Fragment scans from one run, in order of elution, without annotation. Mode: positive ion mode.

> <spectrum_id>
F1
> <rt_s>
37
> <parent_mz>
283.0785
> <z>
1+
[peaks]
70.065  10 / 84.081  6 / 84.959  6 / 86.097  6 / 86.979  5 /
101.060  9 / 183.113  7 / 200.031  5 / 255.040  8 / 265.154  10 /
283.079  100

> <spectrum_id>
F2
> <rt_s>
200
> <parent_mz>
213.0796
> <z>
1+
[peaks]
51.958  7 / 56.965  37 / 84.960  14 / 88.076  42 / 149.941  11 /
213.080  100

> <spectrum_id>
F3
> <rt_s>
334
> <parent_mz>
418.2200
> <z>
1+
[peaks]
119.086  100 / 120.089  70 / 121.092  19

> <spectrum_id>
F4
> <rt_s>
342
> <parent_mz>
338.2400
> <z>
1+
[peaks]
87.945  9 / 119.085  9 / 133.065  65 / 145.101  15 / 338.237  100

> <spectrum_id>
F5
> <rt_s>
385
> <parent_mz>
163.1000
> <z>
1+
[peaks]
71.930  4 / 72.937  30 / 90.948  15 / 100.024  5 / 105.033  4 /
108.958  3 / 113.964  100 / 125.961  3 / 131.974  46 / 133.953  3 /
163.098  21

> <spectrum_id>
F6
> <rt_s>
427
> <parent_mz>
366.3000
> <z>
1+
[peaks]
81.016  6 / 89.060  7 / 90.977  10 / 92.882  7 / 144.939  7 /
303.334  7 / 343.082  7 / 366.298  100

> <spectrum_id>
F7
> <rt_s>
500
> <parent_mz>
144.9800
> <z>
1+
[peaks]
62.929  18 / 103.956  11 / 121.966  100 / 144.982  5

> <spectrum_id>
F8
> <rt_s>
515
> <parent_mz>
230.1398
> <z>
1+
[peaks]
53.905  5 / 58.066  7 / 148.087  10 / 187.154  8 / 230.142  100

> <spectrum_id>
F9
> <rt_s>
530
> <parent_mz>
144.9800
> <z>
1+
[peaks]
62.929  19 / 103.956  10 / 121.966  100 / 144.982  5

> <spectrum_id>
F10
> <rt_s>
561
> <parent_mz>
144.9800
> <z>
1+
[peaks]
62.929  17 / 103.956  11 / 121.966  100 / 144.982  6

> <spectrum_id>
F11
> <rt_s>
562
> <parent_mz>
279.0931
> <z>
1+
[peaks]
81.086  6 / 203.231  6 / 204.044  11 / 219.058  27 / 279.093  100

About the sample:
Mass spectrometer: Q Exactive
Run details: run type: blank
Data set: SEED - Saliva Dataset
